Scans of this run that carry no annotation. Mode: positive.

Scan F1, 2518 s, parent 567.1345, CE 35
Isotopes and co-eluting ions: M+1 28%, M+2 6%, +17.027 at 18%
m/e;Relative
176.9469;653
181.1130;70
201.1279;37
255.0964;105
256.9857;63
329.1214;66
330.1207;145
355.3130;130
369.3690;33
372.1494;50
373.0020;103
389.9890;40
443.7699;48
463.1817;190
473.3309;187
475.5724;73
490.9643;188
491.9690;60
499.5768;205
501.5663;73
505.3245;31
529.3286;125
531.1712;504
544.3417;33
548.1339;151
549.1191;1000
561.5714;89

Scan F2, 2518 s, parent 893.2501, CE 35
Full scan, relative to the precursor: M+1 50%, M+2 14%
m/e;Relative
365.2093;78
403.3835;68
489.3786;134
528.0030;136
563.3254;80
572.4842;57
608.3973;64
615.4099;74
619.5379;78
708.1616;170
710.9992;217
725.1791;146
730.4665;158
731.1824;57
737.8959;143
749.9463;64
764.1927;158
771.4522;59
779.4764;1000
786.2202;62
799.7345;254
805.1118;83
808.5937;131
826.0897;130
831.6432;483
841.5873;79
844.7095;145
849.1192;159
852.8688;435
863.4613;265
865.3243;140
869.8548;61
872.8047;479
874.2571;129
875.4595;111
886.5308;81

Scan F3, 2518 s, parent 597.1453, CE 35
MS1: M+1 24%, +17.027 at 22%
m/e;Relative
181.0903;132
197.9251;280
206.1955;280
207.1711;1000
271.2395;176
281.9764;131
288.0536;104
329.9431;173
372.9023;281
380.9908;96
398.6505;185
433.8438;78
456.4128;139
464.9892;367
467.1870;149
561.3236;413
566.0724;262
569.1409;225
579.1917;873
584.8817;728
587.9570;858

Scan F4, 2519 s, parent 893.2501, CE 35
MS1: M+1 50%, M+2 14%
m/e;Relative
342.3575;109
469.1921;88
509.5298;83
525.1161;82
576.3646;90
588.3547;134
615.9591;148
690.4780;149
733.8362;107
735.9174;234
749.5700;176
778.0572;416
785.4988;148
800.7805;130
804.5340;109
810.2021;158
812.4361;141
822.6492;92
828.1249;96
835.2332;101
838.1332;244
840.5347;326
844.4808;368
847.5019;177
850.1393;1000
858.2563;456
862.5519;195
863.3686;231
864.3401;452
870.9173;429
871.8271;121
873.4677;134
878.9866;329
881.9944;323
883.3222;350
884.9752;320

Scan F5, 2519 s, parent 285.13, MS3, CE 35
m/e;Relative
145.0045;86
167.0602;74
197.0960;44
225.0394;129
226.0758;79
229.1605;216
230.1338;74
257.1767;144
258.1368;61
267.1671;31
270.0852;1000
271.1541;453

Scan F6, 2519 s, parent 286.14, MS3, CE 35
m/e;Relative
144.9914;54
145.8622;33
167.0638;62
167.9868;38
198.2409;33
226.0560;178
230.0934;204
258.1821;152
268.0986;53
270.5040;131
271.1577;1000

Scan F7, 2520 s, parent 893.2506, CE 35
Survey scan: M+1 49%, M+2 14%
m/e;Relative
355.3093;196
365.3821;259
408.3297;285
443.3739;153
468.0579;299
482.6517;133
548.8296;317
565.1550;283
591.7267;223
649.6459;205
652.7674;122
668.2449;118
670.8243;434
699.3828;374
730.6992;146
741.5414;197
753.3658;182
753.9957;416
775.2794;602
779.4676;427
789.2495;267
795.4361;255
800.1448;240
815.6097;224
818.1524;1000
818.9241;870
819.5611;202
832.9141;676
840.5115;138
847.4330;438
856.4297;438
861.3713;327
866.8671;807
870.5593;139
876.6544;133
878.2095;515

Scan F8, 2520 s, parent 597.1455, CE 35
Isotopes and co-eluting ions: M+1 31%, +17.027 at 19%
m/e;Relative
169.9965;59
175.0944;87
180.9751;294
207.1551;1000
270.9760;145
272.2216;74
274.0905;134
315.2933;49
317.9279;62
336.2302;241
355.0190;66
371.4342;91
372.8130;251
397.3311;193
398.9797;151
414.9088;82
421.3240;60
432.7789;87
433.6938;73
434.4482;67
456.4519;147
470.2821;81
483.4373;69
521.2987;73
529.8936;486
547.4118;102
551.2546;138
561.3625;117
565.0179;56
575.8378;321
578.1293;578
578.9146;397
579.5479;287
580.2902;93
584.4625;277
587.9470;56

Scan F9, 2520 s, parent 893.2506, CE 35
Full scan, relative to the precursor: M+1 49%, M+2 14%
m/e;Relative
342.0390;144
369.2706;69
468.4382;61
568.2728;128
570.3472;98
588.4866;56
615.4995;132
666.1832;113
690.1102;178
696.2997;85
714.6475;124
715.6254;88
745.8697;97
750.0103;82
803.1261;63
806.4702;287
809.2321;70
827.6403;108
835.1289;190
836.8154;69
840.3618;377
844.4039;197
849.9532;1000
851.2198;95
855.4238;53
856.0535;279
858.3944;204
862.5455;107
863.2853;95
864.6397;190
870.7024;76
872.1120;626
876.2452;58
877.2324;55
879.7198;102
880.6033;73

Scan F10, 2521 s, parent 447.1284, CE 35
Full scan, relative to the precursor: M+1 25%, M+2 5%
m/e;Relative
285.1371;704
286.1811;891
287.1251;1000

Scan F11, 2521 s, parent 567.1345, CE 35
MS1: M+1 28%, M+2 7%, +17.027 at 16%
m/e;Relative
181.0545;96
184.2370;80
286.3169;93
310.9980;61
315.2136;216
373.3109;438
374.4213;143
378.2217;73
387.0031;54
401.9625;149
413.4152;48
419.3679;76
438.2374;51
453.3146;86
460.5563;48
471.2343;99
473.1183;184
474.1119;153
486.2806;88
490.7847;101
500.2528;330
521.2572;134
529.3193;458
532.1269;192
542.5292;256
549.0233;1000
550.1998;753
550.8491;38
558.7191;634
561.5369;188

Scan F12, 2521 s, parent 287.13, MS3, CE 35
m/e;Relative
146.9479;50
169.0697;74
225.1447;45
227.0551;88
229.0829;47
230.3945;78
231.1653;167
254.4643;33
258.9564;86
269.0305;47
271.0816;80
272.1598;1000

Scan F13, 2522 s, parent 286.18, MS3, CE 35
m/e;Relative
145.0454;55
167.1970;52
168.0245;45
169.0475;33
225.0727;48
226.0555;86
227.0715;79
229.1028;64
230.1217;171
231.1171;150
241.0824;41
254.0343;43
254.9805;37
258.1583;81
259.0720;176
269.1536;80
270.3953;123
271.0760;792
272.0287;1000

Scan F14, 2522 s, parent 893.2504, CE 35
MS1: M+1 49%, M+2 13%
m/e;Relative
315.7450;309
457.0968;60
508.5026;141
624.5512;207
707.4500;271
798.6804;143
840.7573;254
848.3912;148
849.9211;1000
855.8055;76

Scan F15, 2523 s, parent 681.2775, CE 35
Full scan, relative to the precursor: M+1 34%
m/e;Relative
259.1420;40
301.1036;147
319.1671;253
337.0274;315
345.1589;45
631.1028;202
645.1901;789
649.2757;60
663.2589;1000

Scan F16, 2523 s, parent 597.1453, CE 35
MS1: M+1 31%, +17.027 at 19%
m/e;Relative
182.0849;202
183.0901;171
206.1765;207
207.0802;485
213.2085;191
245.0660;157
273.8896;174
282.3225;158
324.1877;233
345.1931;230
356.8423;178
373.1174;527
377.1286;240
394.0122;186
411.2086;896
433.2104;291
435.1611;925
436.3666;534
487.7185;558
491.7313;279
510.0353;458
535.2682;206
537.0381;177
542.2643;213
550.6080;357
551.2692;300
566.1037;162
569.6927;1000
573.8929;482
577.5311;641
578.5620;188
579.2280;398
580.3948;768
587.0500;678
588.4527;603
590.4871;231

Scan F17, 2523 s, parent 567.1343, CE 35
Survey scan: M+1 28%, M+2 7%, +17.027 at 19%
m/e;Relative
195.9749;53
299.1453;55
316.0645;99
349.3305;90
374.1122;51
384.9938;63
389.0403;50
405.3286;55
419.7297;61
422.9108;62
436.1564;55
438.1939;66
443.3470;123
453.3539;62
472.8302;198
473.4341;236
474.3329;62
476.2177;63
490.7593;136
491.4196;155
499.4541;779
500.0569;165
500.8591;319
512.2609;54
518.9699;89
523.2095;70
529.4587;225
532.5765;88
536.3580;219
537.8756;51
541.3636;175
544.2313;103
549.2586;868
550.2206;1000
550.9700;92
555.6344;199

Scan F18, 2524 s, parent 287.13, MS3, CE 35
m/e;Relative
145.9752;38
169.0734;51
225.1390;49
226.0400;31
227.0703;96
229.0129;54
230.2349;68
231.1095;127
241.2565;49
254.0925;51
259.2288;201
271.0570;77
272.0575;1000

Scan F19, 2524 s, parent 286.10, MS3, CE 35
m/e;Relative
146.5967;77
167.0149;82
168.0828;88
168.8887;45
198.1671;54
226.0843;117
227.0455;122
229.0590;46
230.0339;125
231.2426;151
243.1604;34
255.1133;39
258.0166;115
258.9242;76
267.5251;33
269.2431;51
270.0092;86
271.0741;1000
272.1030;755

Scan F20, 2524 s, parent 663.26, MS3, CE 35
m/e;Relative
300.9629;54
313.2234;48
319.2647;43
478.2773;31
482.3959;31
505.3259;62
523.3923;422
524.3800;32
631.2980;203
645.4291;1000

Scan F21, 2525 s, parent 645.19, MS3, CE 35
m/e;Relative
255.1473;145
283.1576;51
292.2365;69
299.4185;50
301.1940;815
310.1740;31
313.0302;317
345.0800;129
353.0603;181
428.2593;36
444.4648;35
472.2326;86
503.9921;122
569.3724;95
595.1172;37
601.4974;71
610.4266;37
613.2696;251
627.2815;1000
628.1909;43

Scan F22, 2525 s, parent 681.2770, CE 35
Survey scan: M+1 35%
m/e;Relative
259.0216;43
301.2130;186
319.2298;353
337.0568;409
345.1227;38
631.1896;207
645.1889;1000
649.2879;73
663.2009;814

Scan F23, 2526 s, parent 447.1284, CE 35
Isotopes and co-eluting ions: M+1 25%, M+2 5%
m/e;Relative
285.1702;743
286.1200;911
287.1409;1000

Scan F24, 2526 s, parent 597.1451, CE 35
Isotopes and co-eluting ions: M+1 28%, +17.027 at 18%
m/e;Relative
181.0739;216
208.0285;403
219.0183;233
242.1375;270
271.1632;583
311.1008;296
336.7823;443
355.0552;406
359.1556;564
359.9160;211
386.4484;443
399.3384;863
426.3634;479
433.7390;815
436.3126;499
467.2109;341
468.4646;238
471.5756;733
501.5530;498
521.8135;258
523.2301;229
524.8163;251
526.3763;553
530.3074;505
551.3696;342
554.3464;408
555.5451;280
561.0157;348
573.1008;567
578.8680;357
579.7069;1000
580.3807;940
581.4834;783
583.7560;591
585.9125;223
588.2458;744

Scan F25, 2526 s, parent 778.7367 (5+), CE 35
m/e;Relative
738.2294;168
741.4811;171
759.2574;259
760.8248;399
761.7067;170
763.1311;247
764.0286;162
766.2015;537
863.3913;215
864.2720;163
898.4302;439
901.0198;196
902.0695;131
905.0464;575
905.7412;498
922.2077;162
924.1553;150
926.7924;554
927.5676;119
931.2527;561
932.0300;214
933.1210;271
937.0123;384
941.8840;127
943.8760;225
944.8110;357
948.8467;1000
949.5022;350
951.5991;328
955.6652;221
956.3403;469
958.3589;165
1934.6086;304
1980.3041;210
1984.8290;254
1997.4999;144

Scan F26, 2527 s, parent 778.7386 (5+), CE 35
m/e;Relative
755.3411;104
759.5459;166
761.1085;253
762.8933;210
764.2411;281
765.2155;271
766.4102;340
767.4583;107
880.8842;151
887.2701;173
898.3811;305
901.5356;141
905.4995;785
916.2185;112
923.9518;154
925.3193;162
926.6121;168
927.4061;154
931.1182;469
932.0010;124
932.8409;186
937.0644;486
939.6785;105
941.5966;125
944.4041;196
945.1862;241
948.9709;655
949.6306;174
951.5978;132
956.0446;725
1157.6613;134
1906.1683;126
1911.3002;136
1954.9285;137
1983.4242;1000
1994.7938;188

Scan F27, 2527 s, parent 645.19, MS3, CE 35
m/e;Relative
227.0076;32
255.2146;154
301.1467;628
310.2677;57
313.1783;247
345.0973;64
353.0683;156
472.6625;45
474.3565;39
504.0906;38
595.3520;57
613.3326;256
627.3395;1000
628.2556;43

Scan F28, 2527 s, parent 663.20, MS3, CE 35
m/e;Relative
285.1851;43
301.2366;210
313.1754;104
319.0385;148
505.3879;67
508.3036;39
522.7371;55
523.3447;381
524.5482;37
631.2123;521
645.4119;1000

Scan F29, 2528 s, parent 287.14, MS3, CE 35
m/e;Relative
227.0866;75
231.1428;148
259.1221;63
271.1318;53
272.1464;1000

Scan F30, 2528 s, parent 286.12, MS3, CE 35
m/e;Relative
145.0097;32
145.9839;39
167.1937;58
167.9951;37
198.0258;105
226.0602;123
226.9834;64
228.9846;32
230.0661;146
231.0754;137
243.1687;45
253.2156;39
258.1424;125
259.1241;203
269.9233;34
271.1150;1000
272.1129;504

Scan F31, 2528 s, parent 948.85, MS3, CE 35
m/e;Relative
429.9883;52
873.4173;144
886.3709;69
899.9598;349
902.5174;526
904.9757;334
905.8992;174
908.8837;292
909.8521;208
919.2594;43
920.2175;78
923.2930;233
925.6208;68
926.3481;471
928.2170;1000
928.9944;338
932.6518;901
933.4228;747
935.4776;54

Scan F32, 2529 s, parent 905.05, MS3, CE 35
m/e;Relative
268.3847;31
574.4819;59
838.1257;276
854.8282;278
868.5226;243
869.6176;530
878.0695;239
880.0163;496
880.7836;1000
882.4252;647
885.4489;429
886.2546;161
887.7306;380
889.4932;882

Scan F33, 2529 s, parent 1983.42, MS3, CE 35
m/e;Relative
1756.8989;49
1763.9656;34
1767.6965;115
1810.4954;68
1823.1704;156
1904.9663;37
1925.0125;57
1938.9714;135
1942.8586;50
1950.3682;268
1960.1702;1000
1961.6418;77
1975.7710;41
1977.6907;39

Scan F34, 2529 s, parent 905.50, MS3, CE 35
m/e;Relative
834.7662;61
846.5716;155
848.6829;87
861.1357;193
862.4792;113
864.3023;31
873.2689;37
875.0164;171
877.4500;158
880.9194;190
882.1346;603
882.9476;220
884.8936;146
885.5186;79
887.1501;54
887.8744;331
889.2374;1000
890.0528;200
892.3948;72
894.6985;88

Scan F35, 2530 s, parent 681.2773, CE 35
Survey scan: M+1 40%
m/e;Relative
259.0875;43
301.1751;261
313.1304;32
319.2148;400
337.1154;593
345.0120;67
631.1019;231
645.2167;1000
649.2332;99
663.1476;791

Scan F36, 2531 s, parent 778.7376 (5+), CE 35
m/e;Relative
738.5274;119
745.0354;93
755.4312;112
756.2293;101
759.4874;146
760.5652;116
761.3496;211
762.7420;121
764.2023;317
766.4521;415
880.1729;104
889.2004;114
893.8792;101
898.3188;353
901.2480;155
905.4328;1000
906.7039;107
909.6721;94
921.0113;102
926.7210;190
927.5227;219
930.7297;199
931.4739;268
932.5110;146
933.2913;127
937.0242;361
944.0318;200
944.9752;214
948.7901;408
949.4297;261
955.5596;189
956.2393;408
1922.1458;162
1949.0922;159
1956.4690;261
1999.6688;213

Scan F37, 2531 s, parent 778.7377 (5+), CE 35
m/e;Relative
750.2800;154
759.2625;182
760.7726;197
762.7691;370
764.9156;237
766.5865;612
769.7739;189
898.5869;368
900.6313;173
905.4101;1000
906.1746;233
921.1754;384
922.7124;266
923.7151;162
925.4424;152
926.7403;238
927.6848;282
931.0976;405
933.4109;153
936.8392;509
944.4990;513
945.2020;137
948.7991;891
949.4724;586
951.3438;387
955.9626;741
1182.8748;185
1937.8381;466
1940.8707;225
1952.4115;822
1954.0294;235
1960.8231;163
1962.9534;151
1966.6298;192
1978.1744;610
1993.0685;296

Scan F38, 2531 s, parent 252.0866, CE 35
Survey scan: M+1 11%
m/e;Relative
134.0245;530
206.0098;32
234.0073;1000

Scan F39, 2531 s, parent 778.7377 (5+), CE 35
m/e;Relative
755.4068;66
759.3242;62
760.6623;140
761.5082;116
762.9474;108
764.4270;216
765.9824;73
766.6413;191
879.9453;62
889.0963;69
898.2903;121
900.8541;83
905.3849;358
906.2631;94
920.4069;63
923.9362;84
926.1501;68
927.3047;87
931.2182;108
932.3408;84
936.8532;198
944.4692;238
948.9673;426
951.1304;110
955.7613;155
956.4920;64
1090.2444;69
1868.0203;62
1904.7062;243
1942.1429;81
1948.4547;63
1950.9987;272
1954.3313;207
1957.8630;373
1979.0609;493
1990.0530;1000

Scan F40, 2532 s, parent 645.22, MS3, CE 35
m/e;Relative
255.2542;167
283.1118;31
301.1320;576
310.2095;42
313.1274;162
345.1761;108
353.2101;188
464.0568;31
472.3083;48
504.3837;35
570.3643;35
595.3554;45
613.3460;329
627.2988;1000
628.3375;35

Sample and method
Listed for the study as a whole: food metagenome, blank sample
Mass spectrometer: LTQ-FT (Thermo Fisher Scientific)
Sample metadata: organism: food metagenome; food: Tofu
Study: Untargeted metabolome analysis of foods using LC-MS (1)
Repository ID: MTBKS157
